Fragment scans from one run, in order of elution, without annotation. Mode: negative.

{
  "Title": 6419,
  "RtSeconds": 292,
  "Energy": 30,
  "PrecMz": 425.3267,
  "peaks": [[425.321, 100], [414.052, 49], [392.057, 49], [61.988, 63], [59.014, 95]]
}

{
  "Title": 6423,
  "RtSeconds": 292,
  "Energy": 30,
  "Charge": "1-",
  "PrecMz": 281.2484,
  "peaks": [[281.330, 1], [281.249, 100], [281.184, 1]]
}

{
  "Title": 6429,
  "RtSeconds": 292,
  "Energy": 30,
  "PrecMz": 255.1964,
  "peaks": [[255.303, 1], [255.287, 1], [255.233, 100], [255.163, 1]]
}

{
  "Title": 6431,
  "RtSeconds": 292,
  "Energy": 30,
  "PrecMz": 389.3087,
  "peaks": [[338.448, 5], [87.008, 10], [59.014, 100], [51.259, 6]]
}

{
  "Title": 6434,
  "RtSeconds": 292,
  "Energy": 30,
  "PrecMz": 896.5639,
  "peaks": [[731.216, 11], [523.883, 11], [303.233, 100], [293.212, 59], [281.249, 32], [279.233, 24], [168.043, 14], [145.181, 11], [117.039, 13], [111.860, 12]]
}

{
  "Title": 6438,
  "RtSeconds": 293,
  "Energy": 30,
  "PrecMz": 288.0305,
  "peaks": [[279.960, 2], [228.981, 4], [227.973, 14], [203.973, 11], [185.963, 5], [124.924, 2], [91.909, 2], [88.104, 2], [87.009, 3], [59.014, 100]]
}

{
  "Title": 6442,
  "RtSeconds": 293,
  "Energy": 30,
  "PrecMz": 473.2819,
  "peaks": [[473.282, 100], [97.066, 7], [87.009, 10], [59.014, 21], [57.035, 7]]
}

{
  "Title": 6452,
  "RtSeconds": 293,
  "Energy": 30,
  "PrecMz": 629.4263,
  "peaks": [[629.417, 57], [569.135, 22], [255.233, 100], [67.447, 12]]
}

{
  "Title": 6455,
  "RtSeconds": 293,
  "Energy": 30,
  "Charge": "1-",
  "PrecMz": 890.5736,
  "peaks": [[309.209, 27], [291.197, 27], [282.254, 10], [281.249, 100], [175.105, 10], [171.103, 21], [168.042, 13], [128.966, 10], [101.851, 8]]
}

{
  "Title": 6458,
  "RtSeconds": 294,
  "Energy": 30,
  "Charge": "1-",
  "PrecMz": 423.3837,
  "peaks": [[423.385, 100], [108.973, 2], [61.988, 5], [59.014, 3]]
}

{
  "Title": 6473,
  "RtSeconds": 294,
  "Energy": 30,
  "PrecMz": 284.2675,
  "peaks": [[284.266, 100], [173.161, 5], [133.971, 5], [87.009, 6], [71.905, 5]]
}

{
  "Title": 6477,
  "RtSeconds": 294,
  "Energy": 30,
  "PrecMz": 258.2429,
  "peaks": [[258.242, 100], [173.046, 11], [87.009, 25], [59.014, 15]]
}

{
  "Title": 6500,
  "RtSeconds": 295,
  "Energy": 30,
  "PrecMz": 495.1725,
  "peaks": [[453.720, 49], [435.151, 91], [413.224, 76], [128.166, 46], [61.988, 97], [59.014, 100]]
}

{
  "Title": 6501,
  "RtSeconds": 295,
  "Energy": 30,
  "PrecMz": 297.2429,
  "peaks": [[297.244, 100], [165.977, 5]]
}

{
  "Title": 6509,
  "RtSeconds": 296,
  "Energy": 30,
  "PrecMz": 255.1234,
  "peaks": [[255.233, 100], [255.163, 1]]
}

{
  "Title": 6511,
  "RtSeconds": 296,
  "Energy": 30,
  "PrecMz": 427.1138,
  "peaks": [[395.127, 96], [270.731, 53], [127.039, 41], [86.058, 42], [59.014, 100]]
}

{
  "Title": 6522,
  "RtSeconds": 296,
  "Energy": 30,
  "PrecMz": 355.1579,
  "peaks": [[155.029, 46], [59.014, 100], [54.077, 49]]
}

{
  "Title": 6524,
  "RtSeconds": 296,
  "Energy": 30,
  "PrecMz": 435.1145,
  "peaks": [[255.233, 100], [238.988, 16], [59.014, 53]]
}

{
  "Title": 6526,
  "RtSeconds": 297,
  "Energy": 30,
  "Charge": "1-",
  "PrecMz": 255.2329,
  "peaks": [[255.233, 100], [255.163, 1]]
}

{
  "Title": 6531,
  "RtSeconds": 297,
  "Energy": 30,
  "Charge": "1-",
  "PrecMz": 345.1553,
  "peaks": [[345.153, 72], [269.176, 13], [181.167, 13], [113.061, 26], [87.009, 45], [59.014, 100]]
}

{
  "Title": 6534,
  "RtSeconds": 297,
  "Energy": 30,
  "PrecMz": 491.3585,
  "peaks": [[283.265, 20], [111.894, 8], [99.045, 11], [61.989, 14], [59.014, 100]]
}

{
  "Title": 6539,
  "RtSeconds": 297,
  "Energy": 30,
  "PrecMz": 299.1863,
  "peaks": [[299.188, 78], [217.004, 56], [192.986, 32], [87.009, 100], [59.014, 49], [57.035, 37]]
}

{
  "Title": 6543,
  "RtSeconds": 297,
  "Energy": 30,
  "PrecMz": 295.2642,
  "peaks": [[295.264, 100], [237.873, 3]]
}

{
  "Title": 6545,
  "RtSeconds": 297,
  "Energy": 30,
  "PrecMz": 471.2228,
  "peaks": [[242.979, 24], [146.187, 30], [59.014, 100]]
}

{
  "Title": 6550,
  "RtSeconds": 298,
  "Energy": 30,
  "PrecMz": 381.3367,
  "peaks": [[381.339, 100], [307.894, 12]]
}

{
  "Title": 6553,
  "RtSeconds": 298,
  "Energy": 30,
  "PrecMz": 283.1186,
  "peaks": [[283.257, 36], [283.191, 1], [282.332, 1], [282.252, 100]]
}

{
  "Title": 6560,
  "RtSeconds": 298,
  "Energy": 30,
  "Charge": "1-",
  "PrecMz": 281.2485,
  "peaks": [[281.330, 1], [281.249, 100], [281.168, 1]]
}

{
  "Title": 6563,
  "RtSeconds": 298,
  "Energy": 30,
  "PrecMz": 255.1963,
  "peaks": [[255.304, 1], [255.233, 100], [255.203, 3], [255.161, 1]]
}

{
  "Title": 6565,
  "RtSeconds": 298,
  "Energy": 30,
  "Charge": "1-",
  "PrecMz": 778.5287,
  "peaks": [[778.529, 100], [309.314, 1], [222.992, 1]]
}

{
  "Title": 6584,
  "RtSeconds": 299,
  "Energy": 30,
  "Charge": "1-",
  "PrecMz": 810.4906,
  "peaks": [[810.489, 57], [309.816, 32], [305.171, 31], [283.266, 100], [281.249, 58], [196.038, 38], [176.107, 30], [123.888, 33]]
}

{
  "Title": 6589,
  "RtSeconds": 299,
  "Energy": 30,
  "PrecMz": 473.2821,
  "peaks": [[473.283, 100], [370.168, 5], [225.040, 6], [87.009, 8], [59.014, 26]]
}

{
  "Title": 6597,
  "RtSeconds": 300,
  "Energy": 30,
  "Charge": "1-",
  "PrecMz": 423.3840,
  "peaks": [[423.385, 100], [310.231, 3], [213.931, 3], [61.988, 6]]
}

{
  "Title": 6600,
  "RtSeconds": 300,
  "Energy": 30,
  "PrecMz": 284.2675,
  "peaks": [[284.264, 100], [164.952, 5], [87.009, 8], [59.014, 7]]
}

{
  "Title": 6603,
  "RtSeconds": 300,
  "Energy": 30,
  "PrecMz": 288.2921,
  "peaks": [[288.293, 15], [237.741, 2], [228.979, 3], [227.973, 15], [203.974, 8], [185.964, 4], [59.014, 100]]
}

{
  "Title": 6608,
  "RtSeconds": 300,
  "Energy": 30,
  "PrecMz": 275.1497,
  "peaks": [[275.152, 85], [242.303, 30], [150.064, 28], [143.072, 32], [87.009, 46], [59.014, 100]]
}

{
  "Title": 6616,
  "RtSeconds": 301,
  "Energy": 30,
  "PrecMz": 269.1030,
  "peaks": [[269.249, 100], [269.213, 25], [269.177, 6], [268.235, 4]]
}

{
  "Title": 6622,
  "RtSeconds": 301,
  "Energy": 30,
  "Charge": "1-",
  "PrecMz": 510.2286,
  "peaks": [[494.147, 40], [332.720, 22], [281.247, 100], [61.988, 40], [59.014, 69]]
}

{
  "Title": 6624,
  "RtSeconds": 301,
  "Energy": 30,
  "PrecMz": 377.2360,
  "peaks": [[281.248, 100], [103.020, 11], [59.014, 30], [54.073, 10]]
}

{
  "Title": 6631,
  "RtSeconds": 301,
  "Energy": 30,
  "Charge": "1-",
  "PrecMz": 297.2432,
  "peaks": [[297.244, 100], [59.014, 9]]
}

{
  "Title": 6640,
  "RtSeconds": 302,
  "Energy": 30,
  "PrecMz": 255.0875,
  "peaks": [[255.303, 1], [255.233, 100], [255.201, 4], [255.162, 1]]
}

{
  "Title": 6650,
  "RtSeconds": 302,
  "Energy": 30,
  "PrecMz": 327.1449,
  "peaks": [[231.388, 52], [111.625, 44], [94.660, 40], [65.846, 43], [59.014, 100], [55.659, 44], [51.482, 46]]
}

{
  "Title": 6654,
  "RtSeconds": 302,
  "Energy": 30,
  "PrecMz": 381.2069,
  "peaks": [[381.208, 100], [337.356, 9], [217.004, 20]]
}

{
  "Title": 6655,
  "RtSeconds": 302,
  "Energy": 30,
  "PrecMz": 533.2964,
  "peaks": [[298.298, 43], [187.506, 42], [148.596, 45], [112.464, 43], [78.195, 44], [59.014, 100]]
}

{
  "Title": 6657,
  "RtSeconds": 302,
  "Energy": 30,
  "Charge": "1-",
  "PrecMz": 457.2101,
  "peaks": [[457.208, 47], [365.659, 43], [281.250, 52], [271.128, 41], [113.955, 36], [59.014, 100]]
}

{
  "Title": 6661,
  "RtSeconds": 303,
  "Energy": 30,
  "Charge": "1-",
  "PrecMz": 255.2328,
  "peaks": [[255.304, 1], [255.233, 100], [255.201, 4], [255.162, 1]]
}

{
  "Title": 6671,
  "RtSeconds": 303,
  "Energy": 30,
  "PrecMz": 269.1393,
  "peaks": [[269.250, 100], [269.213, 22], [269.179, 4], [269.143, 3], [269.106, 3], [268.236, 3]]
}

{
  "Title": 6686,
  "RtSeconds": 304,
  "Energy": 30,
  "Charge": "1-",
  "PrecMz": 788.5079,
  "peaks": [[478.302, 12], [309.207, 29], [291.197, 41], [281.248, 100], [171.103, 18], [155.108, 16], [140.011, 15]]
}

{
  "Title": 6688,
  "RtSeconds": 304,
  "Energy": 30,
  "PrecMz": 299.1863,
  "peaks": [[299.189, 79], [281.211, 36], [239.166, 29], [217.003, 100], [87.009, 61], [59.014, 59]]
}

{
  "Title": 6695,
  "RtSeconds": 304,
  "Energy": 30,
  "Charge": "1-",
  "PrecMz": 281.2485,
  "peaks": [[281.330, 1], [281.249, 100], [281.168, 1]]
}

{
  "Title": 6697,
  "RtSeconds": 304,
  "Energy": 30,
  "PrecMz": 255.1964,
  "peaks": [[255.303, 1], [255.287, 1], [255.233, 100], [255.201, 4], [255.162, 1]]
}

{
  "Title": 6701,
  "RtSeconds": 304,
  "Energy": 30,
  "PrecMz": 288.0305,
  "peaks": [[279.308, 2], [228.982, 2], [227.974, 16], [203.973, 11], [185.964, 4], [142.047, 3], [59.014, 100]]
}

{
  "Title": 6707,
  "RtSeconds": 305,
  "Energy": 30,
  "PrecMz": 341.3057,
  "peaks": [[341.308, 100], [295.302, 17], [159.151, 8], [59.014, 23]]
}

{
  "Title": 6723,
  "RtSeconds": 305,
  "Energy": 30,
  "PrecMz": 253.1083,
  "peaks": [[209.155, 100], [180.960, 18], [171.103, 31], [79.971, 20]]
}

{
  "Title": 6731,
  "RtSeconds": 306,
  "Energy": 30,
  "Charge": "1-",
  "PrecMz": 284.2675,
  "peaks": [[284.268, 100], [159.769, 7], [73.047, 5], [59.014, 11]]
}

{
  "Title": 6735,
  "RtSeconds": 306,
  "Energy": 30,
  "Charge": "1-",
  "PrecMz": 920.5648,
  "peaks": [[640.270, 22], [319.229, 43], [305.248, 100], [303.234, 65], [301.214, 29], [230.260, 20], [110.090, 18]]
}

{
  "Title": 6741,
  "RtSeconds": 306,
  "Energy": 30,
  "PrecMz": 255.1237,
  "peaks": [[255.233, 100], [255.200, 4], [255.163, 1]]
}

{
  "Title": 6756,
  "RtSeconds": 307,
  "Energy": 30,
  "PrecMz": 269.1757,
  "peaks": [[269.177, 100], [99.045, 40]]
}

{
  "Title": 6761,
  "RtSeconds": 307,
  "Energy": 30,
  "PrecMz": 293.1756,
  "peaks": [[293.178, 75], [193.160, 100], [168.988, 42], [130.077, 44]]
}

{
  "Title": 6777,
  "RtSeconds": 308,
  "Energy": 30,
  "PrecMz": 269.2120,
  "peaks": [[269.212, 100], [251.166, 12]]
}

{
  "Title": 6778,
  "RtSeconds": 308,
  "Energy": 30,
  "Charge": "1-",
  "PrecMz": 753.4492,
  "peaks": [[706.619, 9], [588.397, 8], [525.896, 8], [492.997, 10], [397.156, 8], [396.970, 9], [314.010, 10], [302.219, 10], [301.218, 100], [257.228, 13], [162.149, 9], [131.988, 10]]
}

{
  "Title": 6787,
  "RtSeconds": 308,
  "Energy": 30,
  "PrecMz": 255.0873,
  "peaks": [[255.233, 100], [255.200, 5], [255.161, 1], [255.124, 1]]
}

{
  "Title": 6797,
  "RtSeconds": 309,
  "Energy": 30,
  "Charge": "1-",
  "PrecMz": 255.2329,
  "peaks": [[255.304, 1], [255.287, 1], [255.233, 100], [255.200, 4], [255.162, 1]]
}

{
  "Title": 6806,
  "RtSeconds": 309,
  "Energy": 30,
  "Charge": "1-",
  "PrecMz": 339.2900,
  "peaks": [[339.292, 100], [328.395, 12]]
}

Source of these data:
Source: Caenorhabditis elegans
Acquired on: Thermo Orbitrap ID-X Tribrid
This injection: method: negative mode lipidomics, C18; material: whole worms (day 1 adults); medium: NGM plates with OP50, 51 mM NaCl; time: day 1 adult; genotype: osm-8(dr170) ptr-23(dr180) double mutant; chromatography: Reversed phase; Thermo Accucore Vanquish C18+ UHPLC (100 x 2.1mm, 1.5um)
Data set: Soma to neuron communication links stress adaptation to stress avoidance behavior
